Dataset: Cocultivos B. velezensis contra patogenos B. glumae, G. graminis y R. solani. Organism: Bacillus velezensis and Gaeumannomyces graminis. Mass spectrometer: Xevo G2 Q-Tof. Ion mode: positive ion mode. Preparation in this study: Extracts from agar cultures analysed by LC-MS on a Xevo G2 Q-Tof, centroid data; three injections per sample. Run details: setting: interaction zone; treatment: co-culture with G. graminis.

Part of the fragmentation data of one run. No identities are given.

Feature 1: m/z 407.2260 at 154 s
#|Peak m/z|Abund
1|79.0567|58
2|81.0754|60
3|91.0592|137
4|96.0890|70
5|105.0717|147
6|119.0881|56
7|123.0836|94
8|136.0772|60
9|141.0728|75
10|145.0998|104
11|153.0705|113
12|157.1070|112
13|160.1067|83
14|167.0809|83
15|171.0765|72
16|171.1255|118
17|193.1046|120
18|197.1651|58
19|206.1163|67
20|207.1224|77
21|213.0950|97
22|217.1248|115
23|223.1372|82
24|238.1846|108
25|243.1082|105
26|290.1453|82
27|363.2000|95
28|407.2287|1000

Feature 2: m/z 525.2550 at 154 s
#|Peak m/z|Abund
1|77.0397|27
2|79.0547|25
3|81.0681|21
4|91.0565|62
5|95.0885|30
6|103.0560|18
7|105.0736|17
8|115.0582|17
9|117.0746|34
10|129.0738|55
11|131.0901|19
12|141.0256|24
13|141.0727|20
14|145.1037|38
15|153.0794|18
16|157.1046|28
17|170.1129|19
18|183.1119|36
19|211.1578|17
20|213.0938|41
21|217.1232|70
22|330.3085|17
23|363.2061|114
24|388.0595|34
25|389.2206|35
26|390.9964|23
27|407.2267|1000
28|408.2304|223

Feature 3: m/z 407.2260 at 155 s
#|Peak m/z|Abund
1|91.0581|150
2|93.0731|67
3|105.0774|73
4|127.0553|69
5|129.0761|79
6|133.0728|127
7|136.0721|138
8|141.0239|77
9|153.0742|110
10|155.0875|101
11|165.0714|95
12|169.0796|69
13|169.1040|101
14|179.0896|87
15|181.1096|99
16|183.1232|105
17|197.1391|74
18|213.0954|100
19|217.1228|181
20|241.0861|68
21|243.1047|83
22|265.1689|88
23|297.1715|87
24|321.1310|80
25|363.1919|182
26|368.2321|68
27|390.2209|110
28|407.2275|1000

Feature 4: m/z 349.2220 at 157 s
#|Peak m/z|Abund
1|91.0579|500
2|105.0732|377
3|115.0579|274
4|117.0732|301
5|128.0658|591
6|129.0731|804
7|131.0892|273
8|141.0739|758
9|143.0889|362
10|153.0731|516
11|154.0815|292
12|155.0899|925
13|157.1059|248
14|165.0744|543
15|166.0812|334
16|167.0896|1000
17|168.0963|281
18|169.1056|451
19|178.0829|242
20|179.0905|433
21|181.1061|658
22|182.1118|273
23|183.1211|277
24|193.1045|403
25|195.1209|298
26|207.1204|282
27|209.1380|306
28|223.1513|194

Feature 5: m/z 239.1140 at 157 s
#|Peak m/z|Abund
1|115.0578|41
2|127.0555|51
3|128.0646|144
4|129.0707|53
5|141.0742|62
6|142.0794|36
7|151.0597|34
8|152.0666|337
9|153.0739|915
10|154.0783|270
11|155.0845|56
12|165.0752|370
13|166.0793|81
14|167.0878|77
15|176.0622|29
16|177.0713|59
17|178.0828|1000
18|179.0863|175
19|189.0726|48
20|191.0880|115
21|193.1042|85
22|194.1113|58
23|202.0831|269
24|203.0911|108
25|205.0720|72
26|206.0761|33
27|219.0833|30
28|221.1039|41

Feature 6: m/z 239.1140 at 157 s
#|Peak m/z|Abund
1|91.0551|34
2|115.0589|76
3|127.0581|42
4|128.0662|115
5|129.0699|54
6|141.0735|89
7|151.0583|31
8|152.0652|478
9|153.0733|897
10|154.0798|198
11|155.0843|38
12|165.0741|485
13|166.0791|71
14|167.0901|67
15|176.0673|87
16|177.0776|82
17|178.0815|1000
18|179.0880|149
19|191.0903|94
20|192.0984|37
21|193.1078|103
22|202.0813|249
23|203.0891|66
24|204.0947|50
25|205.0707|100
26|206.0774|65
27|218.0764|38
28|221.0991|36

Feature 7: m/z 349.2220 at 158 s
#|Peak m/z|Abund
1|91.0572|496
2|105.0728|309
3|115.0582|288
4|117.0731|263
5|128.0669|594
6|129.0737|1000
7|141.0738|497
8|142.0799|288
9|143.0908|372
10|153.0728|436
11|154.0824|381
12|155.0901|636
13|157.1048|233
14|165.0751|561
15|166.0800|293
16|167.0887|958
17|168.0971|306
18|169.1064|342
19|178.0805|236
20|179.0899|336
21|181.1042|594
22|182.1105|163
23|183.1236|191
24|193.1039|358
25|195.1225|350
26|207.1215|173
27|208.1318|205
28|209.1398|222

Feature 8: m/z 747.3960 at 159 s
#|Peak m/z|Abund
1|121.0701|44
2|143.0902|38
3|316.1429|73
4|421.2499|71
5|422.2206|38
6|432.2117|46
7|446.2236|354
8|447.2213|107
9|448.2369|39
10|472.2323|46
11|491.2374|52
12|492.2342|67
13|493.2729|182
14|538.2890|249
15|539.2868|68
16|540.3093|81
17|566.2860|78
18|567.2737|44
19|583.3109|65
20|584.2990|99
21|585.3336|221
22|586.3365|49
23|611.3458|37
24|655.3317|520
25|656.3295|120
26|703.4011|52
27|704.4116|38
28|747.3970|1000

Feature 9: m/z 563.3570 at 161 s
#|Peak m/z|Abund
1|93.0714|880
2|105.0735|631
3|121.0678|932
4|128.0641|522
5|129.0712|380
6|130.0865|353
7|133.1047|535
8|143.0867|1000
9|148.0771|451
10|155.0955|364
11|157.1044|823
12|160.0806|372
13|169.1018|370
14|174.0962|660
15|182.1072|553
16|183.1180|673
17|185.1025|365
18|195.1194|684
19|199.1007|485
20|209.1069|684
21|211.1014|519
22|221.0923|786
23|240.1512|365
24|251.1476|650
25|277.0681|391
26|278.0842|470
27|278.1618|353
28|375.4017|357

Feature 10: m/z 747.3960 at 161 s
#|Peak m/z|Abund
1|159.0828|32
2|185.0479|39
3|316.1441|37
4|422.2473|31
5|432.2081|91
6|446.2245|312
7|447.2311|65
8|448.2363|99
9|474.2054|30
10|491.2389|73
11|492.2256|32
12|493.2737|106
13|494.2794|28
14|538.2864|216
15|539.2921|49
16|540.3032|57
17|566.2876|53
18|583.3049|52
19|584.2927|109
20|585.3342|199
21|586.3422|44
22|611.3497|48
23|655.3289|506
24|656.3366|162
25|657.3408|38
26|703.4043|81
27|704.4054|33
28|747.3928|1000

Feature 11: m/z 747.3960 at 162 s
#|Peak m/z|Abund
1|121.0706|39
2|159.0899|50
3|169.0540|36
4|204.1044|58
5|316.1494|41
6|382.1917|38
7|421.2542|60
8|432.2061|75
9|446.2258|353
10|447.2231|41
11|447.2470|52
12|474.2195|35
13|492.2396|42
14|493.2736|118
15|538.2858|269
16|539.3017|42
17|540.2935|37
18|566.2759|81
19|583.3065|73
20|584.2902|75
21|585.3406|273
22|586.3422|108
23|611.3452|52
24|655.3321|542
25|656.3383|146
26|657.3529|44
27|703.4256|43
28|747.3975|1000

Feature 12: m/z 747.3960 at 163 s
#|Peak m/z|Abund
1|159.0871|56
2|186.0534|61
3|223.1564|48
4|356.1695|47
5|376.2283|62
6|422.2392|47
7|432.2046|89
8|446.2218|227
9|447.2315|77
10|448.2390|134
11|472.2408|139
12|474.2215|73
13|479.2346|46
14|493.2750|139
15|538.2852|203
16|539.2875|69
17|541.3413|67
18|566.2917|68
19|583.3185|75
20|585.3351|500
21|586.3373|130
22|587.3430|52
23|655.3324|549
24|656.3201|135
25|657.3273|86
26|659.3351|47
27|703.4213|78
28|747.3959|1000

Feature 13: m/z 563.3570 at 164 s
#|Peak m/z|Abund
1|91.0563|922
2|122.0636|463
3|129.0721|958
4|131.0885|589
5|132.0819|486
6|133.1020|525
7|136.1178|479
8|142.0757|478
9|143.0899|522
10|144.0862|478
11|145.1059|662
12|157.1017|463
13|159.1204|594
14|162.0961|516
15|164.1093|629
16|169.1041|548
17|174.0949|875
18|182.1244|829
19|183.1193|475
20|186.0965|750
21|188.1105|651
22|193.1053|615
23|209.1366|1000
24|210.1067|623
25|223.1526|579
26|234.1186|475
27|251.1475|465
28|260.1327|575

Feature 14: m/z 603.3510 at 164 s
#|Peak m/z|Abund
1|105.0743|18
2|131.0873|21
3|132.0466|44
4|136.1177|17
5|172.0754|37
6|204.1047|75
7|206.1209|19
8|244.1371|15
9|246.1235|19
10|284.1616|17
11|286.1879|20
12|288.1635|210
13|289.1701|77
14|327.7675|17
15|330.1701|73
16|330.1867|30
17|378.2412|28
18|379.2053|18
19|380.2267|1000
20|381.2308|162
21|396.2538|16
22|422.2438|43
23|493.2772|23
24|511.2895|97
25|512.2680|24
26|559.3622|16
27|585.3325|68
28|603.3515|185

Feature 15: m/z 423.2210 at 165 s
#|Peak m/z|Abund
1|91.0595|184
2|105.0728|146
3|106.0433|82
4|119.0520|67
5|120.0812|83
6|144.0456|149
7|149.0508|91
8|149.0618|65
9|159.0493|69
10|160.0871|171
11|174.0651|113
12|175.0722|61
13|191.0731|198
14|198.0588|95
15|199.1107|100
16|206.0028|89
17|214.0826|67
18|215.1088|145
19|217.1188|88
20|243.1083|119
21|244.1107|92
22|249.0823|166
23|259.1002|1000
24|260.0952|164
25|263.9765|92
26|272.1198|70
27|406.2704|85
28|423.2237|331

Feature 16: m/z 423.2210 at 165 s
#|Peak m/z|Abund
1|69.0315|68
2|70.0668|124
3|91.0517|224
4|91.0658|55
5|103.0576|55
6|108.9775|64
7|116.0660|56
8|133.0948|90
9|134.0375|57
10|136.0586|61
11|171.0823|56
12|172.1202|66
13|175.0367|74
14|186.0633|136
15|205.0628|63
16|215.1143|261
17|244.1184|102
18|249.0799|73
19|250.0990|88
20|257.1124|56
21|259.1011|1000
22|260.1195|74
23|262.0936|68
24|278.1207|60
25|300.1762|56
26|319.2278|67
27|358.1786|55
28|423.2172|436

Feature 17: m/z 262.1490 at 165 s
#|Peak m/z|Abund
1|91.0561|14
2|128.0616|17
3|131.0505|13
4|131.0791|22
5|145.0689|28
6|145.0913|22
7|146.0663|30
8|146.0987|51
9|147.0703|21
10|154.0635|12
11|160.0718|13
12|160.1200|13
13|172.0790|33
14|173.0870|27
15|186.0960|123
16|187.1041|152
17|188.1117|42
18|200.1076|19
19|202.1267|40
20|203.1358|126
21|205.0786|28
22|206.0851|30
23|232.1031|113
24|233.1059|21
25|246.1182|1000
26|247.1241|405
27|248.1310|26
28|262.1496|298

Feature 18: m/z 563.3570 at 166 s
#|Peak m/z|Abund
1|91.0588|478
2|105.0727|418
3|119.0885|421
4|122.0637|284
5|128.0653|446
6|129.0716|402
7|131.0889|297
8|133.1036|343
9|136.1163|384
10|143.0912|646
11|144.0943|251
12|145.1060|607
13|155.0893|316
14|157.1042|319
15|167.0894|413
16|169.1057|311
17|174.0980|322
18|179.0871|258
19|181.1063|518
20|182.1198|1000
21|195.1240|391
22|207.1194|272
23|209.1010|281
24|209.1387|347
25|223.1543|478
26|233.1381|340
27|234.1176|249
28|251.1490|424

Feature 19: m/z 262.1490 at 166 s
#|Peak m/z|Abund
1|91.0648|17
2|115.0604|20
3|127.0600|17
4|131.0788|23
5|145.0677|41
6|145.0933|23
7|146.0711|21
8|146.1013|39
9|147.0726|25
10|160.1155|20
11|162.1084|25
12|172.0806|25
13|173.0883|49
14|186.0967|99
15|187.1048|147
16|188.1079|41
17|202.1275|57
18|203.1351|151
19|204.1458|17
20|205.0825|46
21|206.0872|55
22|232.1017|104
23|233.1041|28
24|246.1181|1000
25|247.1240|323
26|248.1070|16
27|248.1299|68
28|262.1503|321

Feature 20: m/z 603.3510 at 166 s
#|Peak m/z|Abund
1|111.0316|13
2|132.0468|14
3|136.1198|14
4|164.1101|16
5|172.0796|13
6|204.1033|100
7|205.1077|16
8|266.1602|13
9|284.1716|13
10|286.1791|33
11|288.1637|255
12|289.1658|31
13|330.1738|81
14|331.1785|13
15|356.1909|12
16|376.2256|13
17|378.2508|43
18|380.2271|1000
19|381.2298|185
20|382.2336|28
21|422.2427|44
22|423.2336|19
23|439.2724|17
24|471.2562|12
25|511.2876|98
26|512.2862|18
27|585.3389|49
28|603.3525|166

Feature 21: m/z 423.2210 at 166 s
#|Peak m/z|Abund
1|91.0583|111
2|99.0475|50
3|103.0526|58
4|112.0792|64
5|115.0558|54
6|120.0886|182
7|121.0960|74
8|123.0972|55
9|131.0923|48
10|144.0452|85
11|145.0639|60
12|149.0504|79
13|177.0210|100
14|186.0611|81
15|198.0565|83
16|213.0871|46
17|215.0864|53
18|217.1214|50
19|231.0780|59
20|241.0918|61
21|243.1156|74
22|244.1104|47
23|250.0950|47
24|257.1195|118
25|259.1001|1000
26|392.2523|68
27|405.2165|45
28|423.2220|538

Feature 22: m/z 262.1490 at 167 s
#|Peak m/z|Abund
1|91.0596|68
2|115.0609|51
3|117.0752|23
4|120.0846|27
5|130.0704|23
6|144.0892|51
7|145.0654|29
8|145.0767|28
9|145.0942|30
10|146.1015|69
11|147.0733|42
12|172.0811|92
13|173.0847|28
14|186.0948|152
15|187.1037|148
16|188.1127|33
17|202.1288|34
18|203.0793|34
19|203.1370|229
20|204.1394|76
21|206.0868|52
22|219.0920|29
23|232.1017|124
24|246.1189|1000
25|246.1539|50
26|247.1246|348
27|248.1274|50
28|262.1499|263

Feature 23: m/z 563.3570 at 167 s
#|Peak m/z|Abund
1|91.0584|324
2|93.0715|300
3|105.0729|567
4|119.0890|432
5|121.0701|320
6|122.0656|322
7|128.0662|336
8|129.0750|409
9|131.0884|433
10|136.1171|333
11|143.0899|645
12|145.1060|454
13|157.1033|372
14|160.0805|287
15|167.0885|303
16|169.1068|397
17|174.0944|283
18|179.0900|271
19|181.1048|733
20|182.1200|1000
21|186.0965|279
22|193.1064|254
23|195.1185|467
24|209.1020|254
25|209.1363|481
26|214.1240|352
27|223.1553|518
28|251.1465|487

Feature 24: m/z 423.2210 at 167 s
#|Peak m/z|Abund
1|79.0570|105
2|83.0502|83
3|91.0589|80
4|94.0702|75
5|105.0730|88
6|115.0893|83
7|120.0508|77
8|143.1006|90
9|145.1003|216
10|163.0423|83
11|170.0884|96
12|172.0152|87
13|174.0640|98
14|175.0702|168
15|186.0582|121
16|198.0601|87
17|201.0743|90
18|248.0722|77
19|249.0938|87
20|250.0801|304
21|257.1239|169
22|259.1016|1000
23|262.0937|118
24|269.1736|145
25|280.1451|80
26|312.1838|93
27|321.0593|146
28|423.2172|547

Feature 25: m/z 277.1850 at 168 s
#|Peak m/z|Abund
1|91.0575|172
2|103.0570|138
3|107.0516|228
4|115.0602|115
5|132.9051|322
6|133.9155|815
7|135.0434|80
8|135.0873|122
9|142.0824|138
10|143.0958|113
11|149.9115|295
12|150.9189|193
13|151.0389|125
14|159.0868|76
15|159.1242|104
16|168.0975|88
17|172.0846|82
18|179.1115|1000
19|180.1212|124
20|187.1091|109
21|193.1028|76
22|217.1662|109
23|218.1682|112
24|219.1500|224
25|220.1457|77
26|235.1759|853
27|235.2204|82
28|236.1769|125

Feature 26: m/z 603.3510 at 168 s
#|Peak m/z|Abund
1|136.1164|10
2|143.0920|11
3|164.1126|17
4|172.0801|22
5|204.1047|97
6|205.1077|13
7|246.1151|10
8|266.1576|14
9|286.1823|29
10|288.1626|281
11|289.1671|37
12|330.1757|63
13|378.2492|56
14|379.2528|20
15|380.2274|1000
16|381.2300|196
17|382.2410|13
18|422.2407|41
19|467.2959|10
20|471.2649|15
21|493.2774|16
22|511.2882|91
23|512.2913|29
24|541.3511|13
25|559.3580|10
26|585.3392|49
27|586.3439|21
28|603.3510|144

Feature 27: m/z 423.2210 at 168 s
#|Peak m/z|Abund
1|92.0643|89
2|95.0894|130
3|107.0511|94
4|109.1032|151
5|116.0559|125
6|133.0331|98
7|174.0649|225
8|181.1035|144
9|186.0626|324
10|194.0821|108
11|201.0827|139
12|206.1191|103
13|218.0910|94
14|236.0826|96
15|241.0926|166
16|248.0714|106
17|249.0842|314
18|256.0665|117
19|257.1191|132
20|259.1028|1000
21|260.0894|398
22|264.1029|180
23|287.1001|201
24|292.0102|108
25|309.0849|113
26|316.1579|144
27|356.0199|180
28|423.2239|508

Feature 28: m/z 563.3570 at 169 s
#|Peak m/z|Abund
1|91.0576|608
2|105.0734|743
3|117.0734|610
4|119.0893|661
5|121.0670|606
6|128.0657|550
7|129.0710|553
8|131.0899|915
9|136.1163|884
10|143.0884|894
11|144.0944|440
12|145.1052|869
13|156.0947|447
14|157.1057|539
15|162.0963|440
16|167.0892|464
17|169.1038|574
18|171.1222|716
19|174.0942|747
20|181.1051|808
21|182.1213|1000
22|183.1183|456
23|195.1222|464
24|209.0995|461
25|209.1362|873
26|214.1275|522
27|223.1532|729
28|251.1487|651

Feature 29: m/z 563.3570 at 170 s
#|Peak m/z|Abund
1|91.0571|582
2|93.0742|322
3|105.0725|742
4|119.0880|626
5|128.0649|304
6|129.0742|333
7|131.0884|476
8|136.1146|580
9|142.0813|326
10|143.0898|797
11|145.1035|889
12|155.0891|309
13|157.1042|509
14|160.0788|353
15|169.1044|343
16|174.0967|553
17|179.0889|296
18|181.1054|690
19|182.1184|1000
20|183.1226|353
21|186.0934|339
22|188.1117|318
23|195.1200|500
24|197.1376|321
25|209.1360|613
26|210.1022|340
27|223.1546|559
28|251.1487|609

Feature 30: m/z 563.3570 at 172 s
#|Peak m/z|Abund
1|91.0574|391
2|105.0732|610
3|119.0885|536
4|122.0618|425
5|128.0647|338
6|129.0725|311
7|131.0849|317
8|136.1163|637
9|143.0874|641
10|145.1042|551
11|155.0892|344
12|157.1029|312
13|160.0828|335
14|167.0901|336
15|174.0954|654
16|179.0906|440
17|181.1032|583
18|182.1207|1000
19|183.1223|365
20|188.1107|286
21|194.1134|372
22|197.1365|336
23|209.1017|312
24|209.1367|798
25|223.1510|423
26|234.1162|339
27|251.1479|322
28|252.1521|289
